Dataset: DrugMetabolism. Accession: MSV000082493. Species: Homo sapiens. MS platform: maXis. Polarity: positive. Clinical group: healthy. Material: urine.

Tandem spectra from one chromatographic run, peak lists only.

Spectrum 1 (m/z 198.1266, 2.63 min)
Very strong: 91.0496,198.1243
Medium: 92.0518,109.0919,153.9385,165.0586,166.0751,174.9693,181.0963,192.9757

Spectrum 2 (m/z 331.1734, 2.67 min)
Very strong: 149.0552
Strong: 331.1720
Medium: 150.0582,268.9461,271.0234,274.1415,329.1421
Weak: 189.0482,191.0169,291.9133

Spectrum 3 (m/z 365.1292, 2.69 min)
Very strong: 169.0928,191.1087,202.9389,212.0777,292.0029,329.8407,349.2553
Strong: 177.0323,241.1315,348.1839

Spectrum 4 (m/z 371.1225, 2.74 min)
Very strong: 190.0805,221.0280,371.1202
Strong: 204.0274
Medium: 148.0692,170.0597,220.0426,336.2194,354.1243,369.1536

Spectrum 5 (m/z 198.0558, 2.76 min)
Very strong: 198.0537
Strong: 180.0418
Medium: 91.0445,154.9335,165.0215,166.0638,167.0729,174.9748,181.0535,192.9866

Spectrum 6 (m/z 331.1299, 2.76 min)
Very strong: 331.1285
Medium: 149.0564
Weak: 105.0273,150.0773,272.1497,283.1238,298.1521,304.1332,315.0954,316.1089

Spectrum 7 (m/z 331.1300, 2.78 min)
Very strong: 331.1297
Medium: 149.0564
Weak: 150.0935,258.1342,283.1366,291.8806,298.1483,301.0771,316.1082,318.0569

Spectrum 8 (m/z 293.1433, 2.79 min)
Very strong: 293.1449
Medium: 151.0501,169.0539,197.0777,221.1504,275.1618
Weak: 198.0840,233.0753,261.1186,276.1201

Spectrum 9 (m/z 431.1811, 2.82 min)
Very strong: 306.0950
Strong: 180.0956,253.1401,303.1671,307.0999,429.1749
Medium: 303.1196,330.0059,403.1287,429.1406

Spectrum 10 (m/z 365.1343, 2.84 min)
Very strong: 365.1357
Medium: 150.0859,152.0857,153.0848,166.0654,168.1007,184.0936,214.0514
Weak: 141.0225,153.1166

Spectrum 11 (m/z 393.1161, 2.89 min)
Very strong: 217.0812,393.1181
Medium: 199.0211,217.1133,218.0870
Weak: 195.0918

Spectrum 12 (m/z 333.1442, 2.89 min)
Very strong: 333.1449
Strong: 182.0611
Medium: 149.0555,150.0885,151.0944,152.0865,183.0660,300.1662,331.1315
Weak: 120.0775

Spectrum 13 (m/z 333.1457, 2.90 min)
Very strong: 333.1452
Strong: 182.0614
Medium: 149.0569,150.0858,151.0934,152.0867,168.0970,300.1655,331.1304
Weak: 301.1658

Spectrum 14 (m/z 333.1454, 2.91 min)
Very strong: 333.1440
Strong: 149.0545,182.0601,331.1284
Medium: 150.0855,152.0860,300.1650
Weak: 120.0756,151.0962,183.0658

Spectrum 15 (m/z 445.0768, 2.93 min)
Very strong: 182.0604
Strong: 365.1186
Medium: 151.0989,152.0856,183.0665,285.1435,300.1595,301.1683,366.1158
Weak: 184.0522

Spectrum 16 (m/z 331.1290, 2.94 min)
Very strong: 331.1298
Strong: 149.0549
Medium: 127.1070
Weak: 109.0945,182.0646,273.1547,283.1294,298.1477,316.0979,329.1155

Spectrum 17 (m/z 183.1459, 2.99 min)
Very strong: 156.1334,183.1436
Medium: 98.9703,141.9542,156.1081,159.9675,161.0921,163.0727
Weak: 132.9423,160.9693

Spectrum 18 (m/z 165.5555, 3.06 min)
Very strong: 84.9504,109.0891,124.0340,126.0612,139.0131,147.0609,157.0430
Strong: 101.0670,159.0167,160.9865

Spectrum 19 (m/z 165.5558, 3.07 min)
Very strong: 102.9649,125.0546,125.9816,127.0528,148.0713,151.0428,154.9793,162.0097
Strong: 103.0257,158.0498

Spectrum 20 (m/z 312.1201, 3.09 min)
Very strong: 310.1985,312.1196
Strong: 85.0208,149.0573
Medium: 121.0711,121.0948,165.0902,167.1025,251.1217,271.0868

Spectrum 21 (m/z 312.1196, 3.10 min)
Very strong: 310.2001
Strong: 85.0224,251.1241,312.1196
Medium: 107.0786,121.0959,149.0540
Weak: 149.0917

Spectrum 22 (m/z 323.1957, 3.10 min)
Very strong: 323.1944
Medium: 137.1274,187.0594,213.1254,215.1429,227.1437,282.9077,283.9829,287.2287,292.0908

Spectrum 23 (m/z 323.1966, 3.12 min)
Very strong: 323.1929
Medium: 124.9341,173.1281,197.0876,213.1193,215.1431,245.1946,259.8374,287.2223,289.0301

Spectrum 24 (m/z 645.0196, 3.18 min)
Very strong: 412.2874,430.2499,431.2874,622.0314,645.0157
Strong: 294.8263,419.1938,492.8737,582.0168,624.3054

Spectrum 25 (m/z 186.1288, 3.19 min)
Very strong: 163.1104
Strong: 181.1201
Medium: 75.0175,93.0306,94.9979,99.0559,105.9269,145.1014,162.9994,186.1274

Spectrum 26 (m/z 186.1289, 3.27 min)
Very strong: 163.1150
Strong: 127.0897,145.0988,181.1238,186.1284
Medium: 84.9516,153.0152,161.0484,162.9980,165.0889

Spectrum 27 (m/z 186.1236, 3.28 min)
Very strong: 163.1119
Medium: 79.0142,93.0287,127.0896,144.9902,145.0977,146.9510,164.1069,181.1194
Weak: 83.0777

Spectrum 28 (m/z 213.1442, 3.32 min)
Very strong: 213.1452
Medium: 83.0146,98.9660,125.9806,170.9931,177.1279,181.1224,194.1229,194.9781,211.1052

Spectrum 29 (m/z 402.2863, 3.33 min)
Very strong: 402.2863
Medium: 113.0188,155.1265,165.0038,300.9442,304.8185,315.9612,325.1692,347.1245,383.0540

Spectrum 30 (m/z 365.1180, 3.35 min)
Very strong: 286.1451
Strong: 159.1107,183.0617,192.8851,229.0971,246.8982,271.1191,287.1475,318.1588,347.3093

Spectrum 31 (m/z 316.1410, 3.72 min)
Very strong: 149.0551
Strong: 180.0992
Medium: 150.0491,166.9645,186.9239,199.8955,216.0524,228.9801,273.0805,292.9160

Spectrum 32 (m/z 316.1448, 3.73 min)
Very strong: 149.0561
Medium: 150.0621,180.1019,194.9177,212.9965,214.9939,224.0529,255.2366,268.0482,303.1657

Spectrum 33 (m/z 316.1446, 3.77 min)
Very strong: 149.0571
Strong: 180.0990,303.1683
Medium: 105.0250,166.0824,181.0163,201.9390,240.0557,270.9233,308.9070

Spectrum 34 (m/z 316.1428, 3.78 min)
Very strong: 149.0560
Medium: 159.0181,180.0925,194.9869,230.9276,238.0045,289.9125,301.1562,303.1781,311.9207

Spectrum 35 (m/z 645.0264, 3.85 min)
Very strong: 182.9740,212.1651,372.2098,479.9114,482.9496,483.9169,516.6835,521.6728,540.5964,560.8745

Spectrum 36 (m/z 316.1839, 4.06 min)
Very strong: 149.0532
Strong: 150.0562
Medium: 151.0575,214.8639,249.9576,256.8749,257.0026,259.0801,261.0056,275.0465

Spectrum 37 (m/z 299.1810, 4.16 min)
Very strong: 299.1828
Medium: 202.8612,219.1250,253.1831,257.1157,258.0837
Weak: 149.0593,263.2401,283.0486,293.1245

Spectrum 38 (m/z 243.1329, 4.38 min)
Very strong: 243.1340
Medium: 158.9972,183.0258,184.0783,190.9551
Weak: 221.0663

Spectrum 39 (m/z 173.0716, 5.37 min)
Very strong: 173.0754
Medium: 131.9215,140.9774,154.0860

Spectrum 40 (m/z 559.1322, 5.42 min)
Very strong: 559.1304
Weak: 223.0564,224.0594,225.0549,226.0571,298.0786,299.0904,371.1125,373.1004,374.0930

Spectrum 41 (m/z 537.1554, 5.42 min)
Very strong: 355.0690,371.1004
Strong: 223.0610,266.9970,285.0067,299.0626,356.0686,373.0967
Medium: 286.0049,357.0652

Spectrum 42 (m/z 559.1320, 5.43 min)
Very strong: 559.1309
Medium: 373.0992
Weak: 223.0574,225.0591,299.0822,301.0731,337.1078,355.0703,357.0656,374.1048

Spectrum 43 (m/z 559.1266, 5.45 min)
Very strong: 559.1310
Medium: 80.9409,287.0069,301.0589,355.0712,374.1014,375.1021,469.2164
Weak: 299.0871,373.0844

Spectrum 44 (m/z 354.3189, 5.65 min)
Very strong: 331.3014
Strong: 313.2928,314.2968,332.3085,349.3101,354.3151
Medium: 113.0713,147.0815,283.1700,333.3029

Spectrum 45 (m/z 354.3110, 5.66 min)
Very strong: 331.3062
Strong: 313.2931,332.3088
Medium: 113.0751,117.0724,127.0866,148.9618,316.0918,331.2770,349.3024

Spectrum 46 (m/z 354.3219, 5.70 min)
Very strong: 331.3023,354.3203
Strong: 332.3070
Medium: 75.0181,76.9979,253.1053,310.3022,313.2971,314.2951,349.3073

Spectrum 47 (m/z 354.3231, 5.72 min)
Very strong: 331.3046
Strong: 313.2919,332.3029
Medium: 101.0320,127.0888,129.0705,147.0788,274.8824,296.2841,350.3201

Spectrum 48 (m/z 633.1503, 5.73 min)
Very strong: 633.1494
Medium: 223.0626,225.0556,356.0692,371.1011,372.1041,373.0984,374.1025
Weak: 224.0674,447.1141

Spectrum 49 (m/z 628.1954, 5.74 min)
Very strong: 355.0713,371.1009
Strong: 223.0622,356.0698,372.1043,373.0961,445.1237
Medium: 285.0025,297.0780,299.0603

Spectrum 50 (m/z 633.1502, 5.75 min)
Very strong: 633.1492
Medium: 223.0614,357.0670,371.0981,372.1057,373.1004,374.0946,447.1176
Weak: 297.0805,356.0729

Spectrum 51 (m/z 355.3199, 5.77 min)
Very strong: 331.3004
Strong: 313.2929,332.3036
Medium: 77.0009,111.0566,135.0743,295.2750,295.3099,313.2635,334.9750

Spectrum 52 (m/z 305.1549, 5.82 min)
Very strong: 305.1577
Strong: 280.9026
Medium: 153.0098,236.8891,259.9095,261.1131,264.8817,269.1248,281.8914,298.9068

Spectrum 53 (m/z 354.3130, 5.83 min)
Very strong: 331.3030
Strong: 313.2888,332.3061,354.3179
Medium: 76.9984,117.0665,131.0803,295.2780,314.2884,350.3159

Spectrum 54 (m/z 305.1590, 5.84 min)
Very strong: 305.1595
Medium: 233.8807,235.8887,252.8846,262.8841,280.8429,303.1378
Weak: 254.8975,279.9012,283.8732

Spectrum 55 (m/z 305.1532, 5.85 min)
Very strong: 80.9411,115.0452,215.9891,219.8544,227.1349,252.9092,260.0432,262.8882,264.8832,280.8762

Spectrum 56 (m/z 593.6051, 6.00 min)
Very strong: 310.3052,593.5993
Strong: 309.3193,327.3360
Medium: 197.0107,220.1401,273.0082,311.3148,374.0051,547.0953

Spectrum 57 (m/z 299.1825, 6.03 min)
Very strong: 163.1393,214.9526,220.1035,231.9080,245.1521,245.8832,271.1084,283.2684
Strong: 189.0173,216.0122

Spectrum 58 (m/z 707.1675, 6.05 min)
Very strong: 707.1678
Medium: 223.0600,355.0663,356.0698,358.0663,371.1038,372.0971,373.0965,429.0911,431.1046

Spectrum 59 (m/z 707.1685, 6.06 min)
Very strong: 707.1667
Medium: 225.0545,285.0091,356.0693,357.0649,371.1075,373.1007,431.0871,445.1182,447.1188

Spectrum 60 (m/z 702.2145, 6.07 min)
Very strong: 223.0616,355.0696,371.0999,445.1163
Strong: 285.0070,356.0659,372.1001,373.0976,429.0914,446.1234

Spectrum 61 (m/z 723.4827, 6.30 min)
Very strong: 663.4574
Strong: 551.3293,607.3929,664.4540
Medium: 495.2673,496.2765,552.3344,608.3951,665.4545,685.4277

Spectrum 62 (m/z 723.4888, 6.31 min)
Very strong: 663.4532
Strong: 495.2659,551.3287,607.3907,664.4583,685.4334
Medium: 552.3264,608.3918,665.4612,686.4357

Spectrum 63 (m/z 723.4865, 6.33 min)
Very strong: 663.4534
Strong: 551.3271,607.3914,664.4561
Medium: 495.2655,552.3325,608.3914,665.4625,685.4362,686.4424

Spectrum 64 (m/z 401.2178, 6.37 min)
Very strong: 352.6783
Strong: 353.1815,353.6756,354.1810,378.0082,389.7085
Medium: 163.0750,378.9944,380.6959,387.0029

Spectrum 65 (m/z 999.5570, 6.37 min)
Very strong: 337.1052
Strong: 685.4315
Medium: 338.1034,339.1148,686.4316
Weak: 624.7814,687.4453

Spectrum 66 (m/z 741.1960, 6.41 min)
Very strong: 299.0612
Strong: 355.0675,359.0276,415.0362,429.0895,430.0886,503.1083,504.1094
Medium: 239.0968,300.0646

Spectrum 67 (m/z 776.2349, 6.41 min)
Very strong: 355.0710,371.1014
Strong: 223.0621,299.0581,356.0715,357.0648,359.0275,372.1000,429.0916,445.1141

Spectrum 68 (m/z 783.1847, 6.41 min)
Very strong: 781.1903,783.1872
Strong: 355.0647,357.0680,371.1000
Medium: 356.0697,358.0683,373.1029,431.0888,663.4549

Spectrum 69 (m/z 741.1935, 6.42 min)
Very strong: 299.0620,503.1066
Strong: 300.0601,355.0692,359.0253,415.0363,429.0890,504.1015,505.1085
Medium: 239.0947

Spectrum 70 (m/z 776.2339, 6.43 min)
Very strong: 371.1038
Strong: 223.0618,299.0648,355.0674,356.0724,359.0269,372.1021,373.0972,445.1208,446.1235

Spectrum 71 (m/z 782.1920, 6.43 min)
Very strong: 373.0993,782.1888
Strong: 225.0518,301.0622,355.0706,356.0716,357.0672,360.0365,372.0982,663.4574

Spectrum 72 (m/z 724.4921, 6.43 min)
Very strong: 663.4525
Strong: 495.2666,551.3249,607.3911,608.3948,664.4554,685.4351
Medium: 439.2059,665.4629,686.4423

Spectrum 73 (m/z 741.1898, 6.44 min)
Very strong: 299.0596,429.0900,503.1053,505.1060
Strong: 225.0422,239.0905,281.0525,355.0695,359.0321,430.0936

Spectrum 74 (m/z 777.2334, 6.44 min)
Very strong: 371.1015
Strong: 285.0084,355.0680,356.0817,372.0995,429.0929
Medium: 299.0620,300.0701,373.0983,445.1128

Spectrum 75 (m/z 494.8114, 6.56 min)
Very strong: 489.8043
Strong: 318.7920,381.8006,426.7983,471.7914
Medium: 325.8123,336.7997,358.8406,363.7897,397.7935

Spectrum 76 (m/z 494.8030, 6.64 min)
Very strong: 381.8018,489.8004
Strong: 318.7951,336.8087,426.8005
Medium: 233.2355,284.8044,363.7892,471.7869,487.8439

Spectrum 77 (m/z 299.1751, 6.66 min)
Very strong: 137.9620,148.1040,224.1400,233.8962,236.8930,253.0541,257.0063,266.9017,283.1694
Strong: 258.9019

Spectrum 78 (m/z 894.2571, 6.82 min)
Very strong: 355.0694,371.1018,445.1171
Strong: 299.0614,356.0698,359.0277,446.1189
Medium: 357.0688,373.1033,503.1041

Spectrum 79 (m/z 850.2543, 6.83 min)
Very strong: 355.0698,371.1018
Strong: 356.0744,372.0995,429.0869,445.1254
Medium: 281.0535,297.0771,299.0616,430.0817

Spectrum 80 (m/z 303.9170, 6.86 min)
Very strong: 252.8999,280.9012,282.8933,298.9070
Strong: 234.8960,250.8874,254.9003,261.8936,262.8925,264.8839

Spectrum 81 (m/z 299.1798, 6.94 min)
Very strong: 239.1459
Strong: 89.0550,231.8981,239.8656,253.1035,297.2625
Medium: 111.1083,147.0195,225.0142,255.1575

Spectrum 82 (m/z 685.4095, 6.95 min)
Very strong: 625.3802,626.3887
Strong: 569.3230
Medium: 328.9616,457.2037,458.2009,513.2592,513.3280,570.3367,647.3522

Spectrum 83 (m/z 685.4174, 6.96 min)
Very strong: 625.3789
Strong: 513.2609,569.3207,626.3815
Medium: 121.0880,401.1333,407.2162,516.0130,627.3871,647.3629

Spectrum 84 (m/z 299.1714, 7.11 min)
Very strong: 167.0267,281.1674
Strong: 89.0561,133.0872,209.8961,215.8927,230.0744,238.1341,282.0427,283.1713

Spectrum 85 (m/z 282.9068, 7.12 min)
Very strong: 261.8915
Strong: 215.8855,243.8846,279.9055
Medium: 133.0815,228.9188,233.8978,238.8767,249.9109,282.9057

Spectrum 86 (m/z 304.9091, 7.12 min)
Very strong: 280.8999,282.8940
Strong: 234.8910,235.8947,236.9079,244.8911,252.8964,262.8870,300.9041,303.1440

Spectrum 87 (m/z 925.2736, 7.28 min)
Very strong: 355.0715,371.1010
Strong: 239.0995,357.0644,429.0905,445.1229
Medium: 223.0576,373.0884,430.0861,446.1254

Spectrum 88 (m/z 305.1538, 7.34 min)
Very strong: 305.1569
Strong: 280.8967
Medium: 234.8918,252.9059,254.9017,262.8914,264.8800,282.8922,298.9063,300.9025

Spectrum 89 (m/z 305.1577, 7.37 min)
Very strong: 305.1573
Medium: 209.8767,254.9005,262.8897,280.9066,282.8998
Weak: 245.1289,250.8884,252.9032,281.8983

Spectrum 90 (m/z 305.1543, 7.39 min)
Very strong: 305.1550
Medium: 223.8389,234.8922,254.8995,280.8988
Weak: 116.9538,162.0624,235.8932,237.8982,262.8941

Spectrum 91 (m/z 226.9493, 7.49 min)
Very strong: 90.9703,158.9606
Medium: 114.9519,143.9588,145.9480,179.9766,200.9695
Weak: 108.9834,172.0756,186.9576

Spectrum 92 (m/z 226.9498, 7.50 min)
Very strong: 90.9696
Strong: 158.9630
Medium: 96.0533,114.9491,117.9538,143.9569,147.0837,188.1127,200.9866,213.1217

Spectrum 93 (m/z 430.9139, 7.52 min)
Very strong: 226.9490
Medium: 125.0919,158.9660,190.1269,227.9513,294.9455,354.8315,384.8051,428.3032,429.3124

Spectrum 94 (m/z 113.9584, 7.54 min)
Very strong: 90.9412,113.9581
Medium: 100.9369,108.9519
